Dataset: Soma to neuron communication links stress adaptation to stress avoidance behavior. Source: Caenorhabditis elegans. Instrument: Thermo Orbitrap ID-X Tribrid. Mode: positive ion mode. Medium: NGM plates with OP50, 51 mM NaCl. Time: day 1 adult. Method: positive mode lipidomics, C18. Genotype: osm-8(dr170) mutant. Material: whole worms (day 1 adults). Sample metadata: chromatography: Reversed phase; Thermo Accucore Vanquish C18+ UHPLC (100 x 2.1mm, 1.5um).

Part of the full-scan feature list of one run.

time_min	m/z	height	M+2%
16.67	846.6572	9.8e4	-
16.70	786.6004	7.4e5	-
16.70	804.6112	3.9e5	-
16.70	674.5715	3.5e5	-
16.72	565.5664	8.3e5	-
16.72	610.6244	5.3e5	-
16.72	1024.7321	3.9e5	-
16.72	832.6865	3.7e5	-
16.72	623.6197	2.6e5	-
16.75	746.6056	9.8e5	-
16.75	849.7052	5.1e5	-
16.75	776.5795	5.1e5	-
16.75	817.6074	2.0e5	-
16.75	782.5671	1.8e5	-
16.75	822.6421	1.7e5	-
16.75	842.6625	1.7e5	-
16.75	821.6998	1.5e5	-
16.77	540.5348	9.6e5	-
16.77	1492.1668	6.3e5	41
16.77	706.5743	5.9e5	-
16.77	732.5551	2.5e5	-
16.77	782.6493	2.4e5	-
16.77	845.7184	1.0e5	-
16.80	833.7105	3.7e5	-
16.80	777.6491	1.6e5	-
16.80	591.5709	1.5e5	-
16.82	790.6305	8.6e5	-
16.82	839.6605	4.2e5	24
16.82	1486.1541	2.0e5	-
16.85	548.5035	5.8e5	-
16.85	652.5508	1.6e5	-
16.88	798.6004	2.4e5	-
16.90	745.6213	2.7e5	-
16.93	748.5849	1.9e5	-
16.93	884.6733	1.4e5	-
16.95	650.5717	4.8e5	-
16.95	854.6680	4.8e5	20
16.95	655.5271	1.4e5	-
16.98	624.5923	3.1e5	-
16.98	339.1413	1.1e5	-
